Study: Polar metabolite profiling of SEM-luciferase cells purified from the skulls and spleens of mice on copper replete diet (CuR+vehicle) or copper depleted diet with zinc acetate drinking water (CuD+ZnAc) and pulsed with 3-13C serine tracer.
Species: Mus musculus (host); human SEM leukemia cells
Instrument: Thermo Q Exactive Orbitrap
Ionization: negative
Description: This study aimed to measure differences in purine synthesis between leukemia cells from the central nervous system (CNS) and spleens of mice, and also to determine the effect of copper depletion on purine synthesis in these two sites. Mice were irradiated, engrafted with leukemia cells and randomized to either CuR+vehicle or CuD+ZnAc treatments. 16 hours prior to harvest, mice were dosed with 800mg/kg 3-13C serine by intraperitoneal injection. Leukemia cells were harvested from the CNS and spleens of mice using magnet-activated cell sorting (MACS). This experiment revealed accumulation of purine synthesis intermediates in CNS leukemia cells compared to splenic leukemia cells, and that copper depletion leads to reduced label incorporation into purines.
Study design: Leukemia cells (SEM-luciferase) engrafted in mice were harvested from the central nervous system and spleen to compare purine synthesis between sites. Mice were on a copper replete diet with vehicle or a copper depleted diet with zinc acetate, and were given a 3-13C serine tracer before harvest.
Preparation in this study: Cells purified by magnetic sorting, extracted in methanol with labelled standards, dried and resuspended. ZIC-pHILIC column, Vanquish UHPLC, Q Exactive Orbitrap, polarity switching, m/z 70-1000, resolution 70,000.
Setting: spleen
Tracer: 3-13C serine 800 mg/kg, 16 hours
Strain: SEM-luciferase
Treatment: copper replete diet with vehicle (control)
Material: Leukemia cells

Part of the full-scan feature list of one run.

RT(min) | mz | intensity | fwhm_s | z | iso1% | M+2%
0.48 | 94.981 | 8.3e6 | 6 | - | - | -
0.53 | 94.981 | 8.8e6 | 6 | - | - | -
0.73 | 94.981 | 9.0e6 | 8 | - | - | -
1.22 | 94.981 | 1.2e7 | 39 | - | - | -
1.61 | 135.946 | 4.7e6 | 21 | - | - | -
1.67 | 885.557 | 9.1e6 | 9 | 1 | 54 | 17
1.67 | 747.523 | 6.0e6 | 8 | 1 | 50 | 14
1.68 | 311.170 | 1.3e7 | 148 | 1 | 19 | -
1.76 | 255.234 | 6.9e7 | 18 | 1 | 17 | 1
1.76 | 283.265 | 4.5e7 | 16 | 1 | 19 | 2
1.76 | 281.250 | 2.9e7 | 16 | 1 | 19 | 3
1.78 | 350.977 | 1.3e7 | 24 | - | - | -
1.78 | 279.234 | 7.8e6 | 18 | 1 | 24 | -
1.80 | 293.177 | 2.6e7 | 19 | 1 | 20 | 3
1.80 | 227.202 | 1.5e7 | 18 | 1 | 15 | -
1.80 | 842.563 | 5.6e6 | 65 | 1 | 52 | -
1.82 | 309.172 | 1.0e7 | 18 | 1 | 16 | -
1.84 | 374.247 | 7.7e6 | 22 | 1 | 23 | -
1.95 | 547.965 | 8.7e6 | 16 | 1 | 29 | 44
1.97 | 422.998 | 2.9e8 | 23 | 1 | 18 | 8
1.97 | 379.008 | 2.4e8 | 23 | 1 | 16 | 8
1.97 | 226.019 | 9.2e7 | 23 | 1 | 9 | 4
1.97 | 153.997 | 5.7e7 | 26 | 1 | 6 | 4
1.97 | 333.015 | 2.1e7 | 23 | 1 | 17 | 21
1.97 | 242.014 | 1.8e7 | 23 | 1 | 9 | -
1.97 | 306.986 | 1.6e7 | 23 | 1 | 12 | 9
1.97 | 347.036 | 5.1e6 | 22 | - | - | -
1.97 | 847.008 | 4.9e6 | 21 | - | - | -
2.03 | 157.124 | 8.4e6 | 22 | 1 | 9 | -
2.05 | 205.160 | 7.8e6 | 29 | 1 | 15 | -
2.05 | 258.008 | 5.7e6 | 14 | 1 | 9 | 4
2.07 | 242.177 | 2.6e7 | 16 | 1 | 14 | -
2.07 | 143.108 | 6.3e6 | 17 | 1 | 10 | -
2.09 | 106.041 | 5.2e6 | 6 | - | - | -
2.14 | 135.946 | 5.3e6 | 73 | - | - | -
2.14 | 129.093 | 5.1e6 | 11 | 1 | 7 | -
2.16 | 94.981 | 1.5e7 | 84 | - | - | -
2.18 | 169.992 | 2.0e7 | 5 | - | - | -
2.20 | 422.117 | 9.7e6 | 7 | 2 | 47 | -
2.20 | 115.077 | 9.3e6 | 3 | 1 | 6 | -
2.26 | 120.999 | 5.8e6 | 8 | - | - | -
2.26 | 192.013 | 4.8e6 | 13 | - | - | -
2.28 | 155.986 | 4.2e7 | 11 | 1 | 7 | 31
2.28 | 161.036 | 1.2e7 | 11 | 1 | 9 | -
2.28 | 135.057 | 8.3e6 | 14 | 1 | 9 | 4
2.28 | 141.983 | 7.7e6 | 9 | 1 | 6 | 33
2.30 | 199.976 | 1.1e7 | 11 | 1 | 10 | 33
2.33 | 112.986 | 4.8e6 | 6 | - | - | -
2.43 | 646.989 | 6.5e6 | 33 | 1 | 31 | 17
2.49 | 170.002 | 2.4e7 | 13 | 1 | 8 | 34
2.53 | 120.999 | 8.9e6 | 20 | - | - | -
2.53 | 190.055 | 6.5e6 | 16 | 1 | 11 | 6
2.54 | 161.990 | 6.5e6 | 46 | - | - | -
2.54 | 121.030 | 5.9e6 | 5 | - | - | -
2.58 | 150.002 | 1.3e7 | 45 | - | - | -
2.58 | 136.994 | 7.1e6 | 26 | - | - | -
2.58 | 122.007 | 6.4e6 | 45 | - | - | -
2.60 | 148.995 | 7.0e7 | 45 | 1 | 7 | -
2.60 | 222.983 | 6.7e7 | 40 | - | - | -
2.60 | 164.989 | 4.3e7 | 46 | - | - | -
2.60 | 169.992 | 3.6e7 | 28 | - | - | -
2.60 | 147.020 | 9.3e6 | 46 | - | - | -
2.62 | 121.030 | 8.5e6 | 11 | - | - | -
2.62 | 366.971 | 7.1e6 | 15 | - | - | -
2.66 | 220.019 | 5.8e6 | 44 | - | - | -
2.68 | 193.008 | 6.4e7 | 48 | 1 | 9 | -
2.68 | 126.968 | 9.9e6 | 6 | - | - | -
2.68 | 120.999 | 9.1e6 | 18 | - | - | -
2.70 | 178.993 | 2.4e8 | 46 | 1 | 8 | 5
2.70 | 446.973 | 7.5e7 | 32 | 1 | 19 | 7
2.70 | 223.986 | 6.2e6 | 39 | 1 | 10 | -
2.74 | 94.981 | 1.3e7 | 21 | - | - | -
2.76 | 136.994 | 6.6e6 | 19 | - | - | -
2.76 | 460.906 | 6.1e6 | 22 | 1 | 18 | -
2.77 | 107.992 | 1.7e7 | 8 | - | - | -
2.81 | 458.911 | 3.6e7 | 23 | 1 | 21 | -
2.81 | 378.990 | 5.9e6 | 18 | 1 | 19 | -
2.83 | 426.939 | 4.3e8 | 18 | 1 | 16 | 12
2.83 | 365.976 | 3.4e7 | 17 | 1 | 14 | 8
2.83 | 136.004 | 2.3e7 | 9 | - | - | -
2.83 | 124.994 | 1.3e7 | 9 | - | - | -
2.83 | 153.993 | 5.5e6 | 10 | - | - | -
2.83 | 152.972 | 4.9e6 | 22 | - | - | -
2.85 | 154.964 | 9.1e7 | 22 | 1 | 7 | 9
2.85 | 228.951 | 6.6e7 | 22 | 1 | 6 | 9
2.85 | 126.968 | 3.8e7 | 9 | - | - | -
2.85 | 142.963 | 3.8e7 | 22 | - | - | -
2.85 | 338.959 | 2.3e7 | 18 | 1 | 13 | 15
2.85 | 82.996 | 1.6e7 | 10 | - | - | -
2.85 | 114.968 | 1.5e7 | 23 | 1 | 4 | -
2.85 | 274.985 | 1.4e7 | 18 | 1 | 16 | -
2.87 | 123.009 | 2.6e7 | 19 | 1 | 7 | 6
2.87 | 382.949 | 1.8e7 | 18 | 1 | 15 | 14
2.87 | 153.007 | 7.7e6 | 23 | 1 | 7 | -
2.87 | 200.957 | 5.3e6 | 18 | - | - | -
2.89 | 184.962 | 1.1e8 | 24 | 1 | 7 | 9
2.89 | 122.991 | 5.1e7 | 11 | - | - | -
2.89 | 292.965 | 3.3e7 | 22 | - | - | -
2.89 | 136.004 | 2.3e7 | 16 | - | - | -
2.89 | 289.954 | 1.1e7 | 17 | 1 | 16 | -
2.91 | 170.958 | 1.4e7 | 23 | - | - | -
2.91 | 139.990 | 1.1e7 | 7 | - | - | -
2.91 | 291.958 | 7.1e6 | 19 | - | - | -
2.91 | 212.965 | 4.8e6 | 17 | 2 | 32 | -
2.93 | 410.961 | 3.5e7 | 15 | 1 | 18 | 9
2.93 | 107.992 | 2.5e7 | 32 | 1 | 7 | -
2.93 | 82.996 | 1.5e7 | 18 | - | - | -
2.95 | 124.994 | 1.8e7 | 14 | - | - | -
2.95 | 416.948 | 7.7e6 | 17 | - | - | -
2.95 | 381.971 | 6.8e6 | 15 | - | - | -
2.95 | 823.917 | 5.0e6 | 24 | - | - | -
2.97 | 319.970 | 1.8e7 | 18 | 1 | 14 | -
2.98 | 139.990 | 2.0e7 | 5 | - | - | -
3.00 | 822.915 | 1.4e7 | 24 | - | - | -
3.00 | 229.959 | 1.3e7 | 57 | - | - | -
3.00 | 111.995 | 1.1e7 | 83 | - | - | -
3.00 | 155.977 | 9.2e6 | 39 | - | - | -
3.04 | 135.987 | 8.6e6 | 54 | - | - | -
3.06 | 112.987 | 9.7e6 | 65 | - | - | -
3.08 | 153.993 | 9.1e6 | 46 | - | - | -
3.08 | 123.987 | 4.9e6 | 42 | - | - | -
3.10 | 110.991 | 1.9e8 | 28 | - | - | -
3.10 | 122.991 | 7.3e7 | 13 | - | - | -
3.12 | 138.020 | 2.9e7 | 17 | 1 | 8 | -
3.14 | 812.925 | 8.9e6 | 37 | - | - | -
3.16 | 139.990 | 3.5e7 | 14 | 1 | 9 | -
3.18 | 232.974 | 5.8e7 | 104 | - | - | -
3.18 | 227.005 | 2.5e7 | 100 | - | - | -
3.18 | 124.987 | 4.7e6 | 30 | - | - | -
3.19 | 231.990 | 3.8e7 | 99 | - | - | -
3.19 | 168.984 | 3.4e7 | 107 | - | - | -
3.19 | 201.992 | 9.1e6 | 93 | - | - | -
3.19 | 235.978 | 4.8e6 | 75 | - | - | -
3.21 | 174.984 | 6.7e6 | 7 | - | - | -
3.21 | 520.965 | 5.0e6 | 18 | - | - | -
3.23 | 110.991 | 1.5e8 | 7 | - | - | -
3.23 | 197.481 | 1.0e7 | 38 | - | - | -
3.25 | 258.985 | 5.4e8 | 104 | - | - | -
3.25 | 259.978 | 3.5e8 | 104 | - | - | -
3.25 | 350.976 | 3.2e8 | 105 | 1 | 15 | -
3.25 | 152.989 | 1.6e8 | 108 | - | - | -
3.25 | 257.964 | 1.3e7 | 96 | - | - | -
3.25 | 305.971 | 7.6e6 | 53 | - | - | -
3.25 | 243.986 | 5.2e6 | 17 | - | - | -
3.27 | 229.987 | 2.1e8 | 104 | - | - | -
3.29 | 140.982 | 2.6e7 | 104 | - | - | -
3.29 | 129.020 | 9.6e6 | 11 | - | - | -
3.29 | 275.973 | 8.4e6 | 81 | - | - | -
3.29 | 257.960 | 6.2e6 | 23 | - | - | -
3.31 | 197.987 | 2.3e8 | 107 | 1 | 8 | -
3.31 | 169.992 | 2.3e8 | 100 | - | - | -
3.31 | 122.991 | 7.5e7 | 14 | 1 | 8 | -
3.31 | 303.975 | 7.3e7 | 104 | - | - | -
3.31 | 260.981 | 4.8e7 | 104 | - | - | -
3.31 | 260.988 | 4.4e7 | 105 | - | - | -
3.31 | 257.994 | 1.6e7 | 11 | - | - | -
3.31 | 258.001 | 1.1e7 | 49 | - | - | -
3.31 | 394.988 | 1.0e7 | 25 | - | - | -
3.31 | 215.995 | 1.0e7 | 94 | - | - | -
3.31 | 395.001 | 6.2e6 | 25 | - | - | -
3.31 | 306.968 | 5.4e6 | 11 | - | - | -
3.33 | 217.987 | 2.4e7 | 100 | 1 | 19 | -
3.33 | 185.969 | 8.0e6 | 37 | - | - | -
3.35 | 236.969 | 5.2e6 | 88 | - | - | -
3.37 | 257.982 | 4.0e9 | 105 | - | - | -
3.37 | 259.985 | 4.5e8 | 107 | - | - | -
3.37 | 154.985 | 9.3e6 | 85 | - | - | -
3.37 | 225.997 | 7.2e6 | 41 | - | - | -
3.37 | 256.975 | 5.8e6 | 21 | - | - | -
3.37 | 202.987 | 5.6e6 | 7 | - | - | -
3.39 | 242.982 | 2.5e7 | 97 | - | - | -
3.39 | 124.994 | 1.2e7 | 8 | - | - | -
3.40 | 230.991 | 2.7e7 | 99 | - | - | -
3.42 | 273.977 | 8.1e7 | 103 | - | - | -
3.44 | 110.991 | 1.6e8 | 6 | - | - | -
3.44 | 153.993 | 1.0e7 | 63 | - | - | -
3.44 | 164.018 | 6.0e6 | 44 | - | - | -
3.46 | 257.971 | 2.9e7 | 101 | - | - | -
3.46 | 257.968 | 2.7e7 | 107 | - | - | -
3.46 | 301.012 | 1.0e7 | 91 | - | - | -
3.46 | 207.983 | 4.7e6 | 95 | - | - | -
3.48 | 200.018 | 3.8e7 | 99 | - | - | -
3.48 | 213.992 | 1.9e7 | 97 | - | - | -
3.48 | 274.980 | 1.2e7 | 92 | - | - | -
3.50 | 138.986 | 5.5e8 | 105 | - | - | -
3.50 | 110.991 | 1.7e8 | 15 | - | - | -
3.50 | 199.010 | 2.5e7 | 99 | - | - | -
3.50 | 124.994 | 1.2e7 | 7 | - | - | -
3.50 | 353.976 | 5.3e6 | 48 | - | - | -
3.52 | 233.982 | 3.8e7 | 101 | - | - | -
3.52 | 216.979 | 1.8e7 | 99 | - | - | -
3.52 | 230.982 | 1.4e7 | 99 | - | - | -
3.52 | 277.976 | 1.1e7 | 93 | - | - | -
3.52 | 171.015 | 8.3e6 | 34 | - | - | -
3.52 | 257.869 | 6.3e6 | 29 | - | - | -
3.52 | 139.986 | 5.0e6 | 28 | - | - | -
3.58 | 198.002 | 5.3e6 | 76 | - | - | -
3.58 | 154.997 | 4.8e6 | 49 | - | - | -
3.60 | 352.972 | 3.0e7 | 101 | - | - | -
3.60 | 258.091 | 7.4e6 | 85 | - | - | -
3.60 | 234.985 | 5.7e6 | 47 | - | - | -
3.65 | 261.997 | 6.7e6 | 55 | - | - | -
3.67 | 171.988 | 1.4e7 | 95 | - | - | -
3.67 | 234.970 | 7.8e6 | 20 | - | - | -
3.69 | 110.991 | 1.5e8 | 14 | - | - | -
3.69 | 139.990 | 3.6e7 | 11 | - | - | -
3.69 | 261.982 | 3.2e7 | 100 | - | - | -
3.69 | 277.996 | 9.4e6 | 49 | - | - | -
3.69 | 201.021 | 5.6e6 | 23 | - | - | -
3.69 | 208.974 | 5.4e6 | 65 | - | - | -
3.71 | 205.987 | 4.4e7 | 100 | - | - | -
3.71 | 396.971 | 4.1e7 | 52 | - | - | -
3.73 | 257.993 | 1.4e7 | 7 | - | - | -
3.73 | 204.979 | 1.3e7 | 100 | - | - | -
3.73 | 87.997 | 6.7e6 | 32 | - | - | -
3.79 | 177.980 | 5.5e6 | 33 | - | - | -
3.81 | 203.995 | 1.2e7 | 94 | - | - | -
3.81 | 164.072 | 7.5e6 | 21 | - | - | -
3.81 | 206.991 | 6.1e6 | 96 | - | - | -
3.84 | 214.988 | 5.7e6 | 80 | - | - | -
3.88 | 228.997 | 6.8e6 | 96 | - | - | -
3.90 | 110.991 | 1.5e8 | 10 | - | - | -
3.90 | 233.977 | 4.7e6 | 84 | - | - | -
3.92 | 172.023 | 1.3e7 | 99 | - | - | -
3.92 | 153.993 | 7.4e6 | 28 | - | - | -
3.92 | 189.992 | 7.2e6 | 56 | - | - | -
3.94 | 308.982 | 6.5e7 | 95 | - | - | -
3.94 | 258.001 | 1.0e7 | 23 | - | - | -
3.96 | 134.007 | 4.7e6 | 79 | - | - | -
3.96 | 188.984 | 4.7e6 | 68 | - | - | -
3.98 | 307.990 | 9.6e7 | 94 | - | - | -
3.98 | 139.990 | 3.6e7 | 16 | - | - | -
3.98 | 162.002 | 9.0e6 | 91 | - | - | -
4.00 | 396.971 | 4.5e7 | 7 | - | - | -
4.00 | 260.993 | 3.7e7 | 78 | - | - | -
4.00 | 394.932 | 1.0e7 | 85 | - | - | -
4.00 | 174.984 | 6.1e6 | 25 | - | - | -
4.02 | 245.982 | 2.6e7 | 100 | - | - | -
4.04 | 232.994 | 6.5e6 | 16 | - | - | -
4.06 | 110.991 | 1.4e8 | 18 | - | - | -
4.06 | 308.991 | 9.9e6 | 89 | - | - | -
4.07 | 87.885 | 2.9e7 | 40 | - | - | -
4.09 | 231.983 | 2.0e7 | 100 | - | - | -
4.11 | 261.975 | 1.2e7 | 91 | - | - | -
4.13 | 394.945 | 2.6e7 | 81 | - | - | -
4.13 | 794.941 | 2.0e7 | 62 | - | - | -
4.13 | 201.002 | 1.3e7 | 95 | - | - | -
4.13 | 306.968 | 8.2e6 | 42 | - | - | -
4.13 | 394.925 | 5.1e6 | 53 | - | - | -
4.15 | 395.970 | 5.6e8 | 87 | - | - | -
4.15 | 792.941 | 2.0e8 | 60 | - | - | -
4.15 | 397.965 | 4.6e7 | 88 | 1 | 18 | -
4.15 | 394.940 | 2.6e7 | 88 | - | - | -
4.15 | 244.974 | 1.4e7 | 105 | - | - | -
4.15 | 228.979 | 8.3e6 | 94 | - | - | -
4.15 | 154.996 | 4.9e6 | 18 | - | - | -
4.17 | 196.979 | 6.9e7 | 100 | - | - | -
4.17 | 395.001 | 7.2e6 | 60 | - | - | -
4.17 | 791.019 | 7.0e6 | 34 | - | - | -
4.19 | 257.996 | 2.4e7 | 21 | - | - | -
4.21 | 170.995 | 1.7e7 | 99 | - | - | -
4.21 | 87.997 | 9.5e6 | 30 | - | - | -
4.21 | 352.982 | 6.8e6 | 85 | - | - | -
4.21 | 258.095 | 6.2e6 | 26 | - | - | -
4.23 | 98.743 | 6.4e6 | 87 | - | - | -
4.25 | 276.989 | 4.5e7 | 80 | 1 | 11 | -
4.25 | 139.990 | 3.4e7 | 14 | - | - | -
4.27 | 321.986 | 6.1e6 | 23 | - | - | -
4.28 | 87.995 | 5.7e6 | 38 | - | - | -
4.30 | 394.966 | 3.4e9 | 89 | - | - | -
4.30 | 790.944 | 8.8e8 | 61 | 1 | 35 | -
4.30 | 396.962 | 2.8e8 | 88 | - | - | -
4.30 | 110.991 | 1.4e8 | 11 | - | - | -
4.30 | 396.971 | 4.8e7 | 10 | - | - | -
4.30 | 87.885 | 3.2e7 | 18 | - | - | -
4.30 | 87.884 | 2.2e7 | 18 | - | - | -
4.30 | 106.996 | 1.6e7 | 104 | - | - | -
4.30 | 124.994 | 1.2e7 | 64 | - | - | -
4.30 | 795.942 | 6.2e6 | 34 | - | - | -
4.30 | 260.970 | 5.9e6 | 32 | - | - | -
4.30 | 278.984 | 4.8e6 | 94 | - | - | -
4.32 | 306.986 | 7.4e8 | 96 | - | - | -
4.32 | 793.943 | 6.1e7 | 61 | - | - | -
4.32 | 155.001 | 3.6e7 | 95 | - | - | -
4.32 | 398.958 | 6.3e6 | 32 | - | - | -
4.36 | 155.993 | 2.6e7 | 92 | - | - | -
4.40 | 153.997 | 5.1e8 | 99 | - | - | -
4.40 | 123.999 | 1.2e7 | 94 | - | - | -
4.40 | 151.981 | 1.1e7 | 97 | - | - | -
4.40 | 258.001 | 1.0e7 | 24 | - | - | -
4.40 | 175.010 | 8.0e6 | 96 | - | - | -
4.40 | 262.984 | 5.5e6 | 22 | - | - | -
4.42 | 122.991 | 6.0e7 | 49 | - | - | -
4.42 | 257.996 | 2.3e7 | 16 | - | - | -
4.42 | 304.979 | 1.3e7 | 86 | - | - | -
4.42 | 199.983 | 1.1e7 | 97 | - | - | -
4.42 | 309.986 | 9.4e6 | 94 | - | - | -
4.42 | 212.984 | 7.9e6 | 94 | - | - | -
4.42 | 246.986 | 5.1e6 | 6 | - | - | -
4.44 | 110.991 | 1.4e8 | 7 | - | - | -
4.44 | 275.980 | 8.9e7 | 105 | - | - | -
4.44 | 139.990 | 3.5e7 | 13 | 1 | 6 | 7
4.44 | 257.960 | 6.5e6 | 44 | - | - | -
4.44 | 220.974 | 5.1e6 | 23 | - | - | -
4.46 | 197.978 | 7.8e6 | 11 | - | - | -
4.51 | 228.013 | 2.9e7 | 38 | 1 | 16 | 5
4.51 | 269.040 | 9.5e6 | 52 | - | - | -
4.51 | 272.003 | 8.9e6 | 40 | - | - | -
4.55 | 110.991 | 1.1e8 | 13 | - | - | -
4.57 | 178.993 | 1.9e7 | 40 | 1 | 8 | -
4.59 | 325.185 | 6.8e6 | 31 | 1 | 26 | -
4.59 | 148.994 | 6.1e6 | 46 | - | - | -
4.65 | 394.988 | 5.6e6 | 77 | - | - | -
4.67 | 137.105 | 6.1e6 | 24 | - | - | -
4.69 | 184.962 | 5.5e6 | 34 | - | - | -
4.69 | 908.023 | 4.9e6 | 16 | 1 | 49 | -
4.70 | 130.088 | 3.7e7 | 25 | 1 | 8 | -
4.72 | 147.030 | 8.4e6 | 18 | - | - | -
4.72 | 181.992 | 6.3e6 | 42 | - | - | -
4.76 | 110.991 | 6.2e7 | 17 | - | - | -
4.80 | 311.170 | 5.4e6 | 49 | - | - | -
4.90 | 426.939 | 2.5e7 | 44 | 1 | 18 | 13
4.91 | 758.972 | 1.0e7 | 90 | - | - | -
4.91 | 812.925 | 9.9e6 | 80 | - | - | -
4.93 | 275.014 | 1.4e7 | 105 | - | - | -
4.99 | 89.025 | 1.9e7 | 33 | - | - | -
4.99 | 148.044 | 6.9e6 | 22 | - | - | -
5.01 | 110.991 | 3.7e7 | 3 | - | - | -
5.01 | 203.083 | 1.5e7 | 22 | 1 | 12 | -
5.01 | 139.990 | 1.0e7 | 13 | - | - | -
5.03 | 416.948 | 7.2e6 | 91 | - | - | -
5.07 | 110.991 | 3.9e7 | 11 | - | - | -
5.16 | 89.025 | 2.0e7 | 13 | - | - | -
5.22 | 130.088 | 8.0e6 | 16 | - | - | -
5.28 | 362.994 | 1.4e7 | 106 | - | - | -
5.30 | 110.991 | 2.7e7 | 21 | - | - | -
5.32 | 129.020 | 1.4e7 | 10 | - | - | -
5.32 | 177.041 | 8.9e6 | 20 | 1 | 9 | -
5.32 | 87.884 | 4.6e6 | 46 | - | - | -
5.35 | 87.885 | 7.8e6 | 35 | - | - | -
5.39 | 142.999 | 1.4e7 | 7 | - | - | -
5.41 | 129.020 | 2.7e7 | 6 | - | - | -
5.41 | 99.009 | 7.1e6 | 8 | 1 | 8 | -
5.51 | 129.020 | 3.0e7 | 12 | - | - | -
5.51 | 111.009 | 9.8e6 | 14 | 1 | 8 | -
5.51 | 99.009 | 8.9e6 | 7 | - | - | -
5.53 | 173.010 | 2.5e7 | 23 | 1 | 8 | -
5.53 | 233.031 | 1.5e7 | 35 | 1 | 11 | -
5.53 | 391.034 | 8.0e6 | 29 | 1 | 14 | -
5.53 | 145.015 | 5.7e6 | 29 | 1 | 12 | -
5.55 | 142.999 | 2.0e7 | 17 | 1 | 5 | -
5.55 | 112.988 | 1.1e7 | 13 | 1 | 8 | -
5.55 | 130.088 | 6.4e6 | 43 | - | - | -
5.57 | 586.995 | 7.3e6 | 60 | 1 | 28 | -
5.60 | 110.991 | 1.3e7 | 10 | - | - | -
5.66 | 129.020 | 2.7e7 | 12 | - | - | -
5.84 | 129.020 | 1.5e7 | 8 | - | - | -
5.87 | 116.072 | 5.3e7 | 15 | 1 | 6 | -
5.97 | 116.072 | 4.6e7 | 16 | - | - | -
5.99 | 128.036 | 8.0e6 | 14 | - | - | -
6.01 | 114.056 | 5.2e7 | 23 | 1 | 6 | -
6.03 | 75.009 | 9.8e6 | 5 | - | - | -
6.08 | 142.999 | 6.7e6 | 7 | - | - | -
6.08 | 101.025 | 4.8e6 | 7 | - | - | -
6.12 | 146.046 | 1.6e7 | 14 | 1 | 14 | -
6.12 | 391.034 | 1.2e7 | 14 | 1 | 14 | 4
6.12 | 128.036 | 8.6e6 | 17 | 1 | 7 | -
6.14 | 173.010 | 2.8e7 | 16 | 1 | 6 | -
6.16 | 364.992 | 1.2e8 | 14 | 1 | 15 | 8
6.16 | 119.035 | 5.9e6 | 18 | 1 | 5 | 19
6.18 | 274.001 | 1.5e7 | 8 | 1 | 11 | 12
6.18 | 101.025 | 6.6e6 | 6 | 1 | 5 | -
6.18 | 383.048 | 6.4e6 | 41 | 1 | 15 | -
6.18 | 321.002 | 5.0e6 | 14 | 1 | 21 | 9
6.20 | 333.020 | 1.0e7 | 13 | 1 | 16 | 8
6.20 | 152.996 | 7.4e6 | 14 | - | - | -
6.22 | 289.030 | 4.7e6 | 13 | 1 | 17 | -
6.24 | 303.037 | 8.0e6 | 18 | 1 | 28 | 84
6.26 | 261.062 | 1.5e8 | 18 | 1 | 11 | 2
6.26 | 129.020 | 4.0e7 | 61 | 1 | 7 | 1
6.26 | 171.030 | 2.7e7 | 20 | - | - | -
6.26 | 138.986 | 9.1e6 | 47 | - | - | -
6.26 | 181.992 | 8.6e6 | 32 | - | - | -
6.26 | 461.076 | 8.2e6 | 21 | 1 | 19 | 4
6.26 | 138.002 | 4.8e6 | 14 | - | - | -
6.28 | 180.067 | 6.5e7 | 15 | 1 | 10 | -
6.28 | 219.032 | 6.3e6 | 9 | 1 | 9 | -
6.29 | 105.020 | 4.9e7 | 13 | 1 | 3 | 1
6.29 | 190.094 | 8.7e6 | 14 | - | - | -
6.29 | 375.075 | 5.2e6 | 11 | 1 | 16 | -
6.29 | 99.009 | 4.7e6 | 25 | - | - | -
6.31 | 94.981 | 7.1e6 | 8 | - | - | -
6.37 | 311.170 | 8.1e6 | 72 | - | - | -
6.39 | 323.063 | 1.2e7 | 22 | 1 | 13 | 3
6.45 | 259.047 | 6.8e6 | 30 | - | - | -
6.49 | 147.030 | 1.5e7 | 92 | - | - | -
6.49 | 142.999 | 5.0e6 | 8 | - | - | -
6.51 | 135.030 | 8.3e6 | 23 | - | - | -
6.51 | 145.015 | 4.9e6 | 5 | - | - | -
6.60 | 130.015 | 1.1e7 | 29 | - | - | -
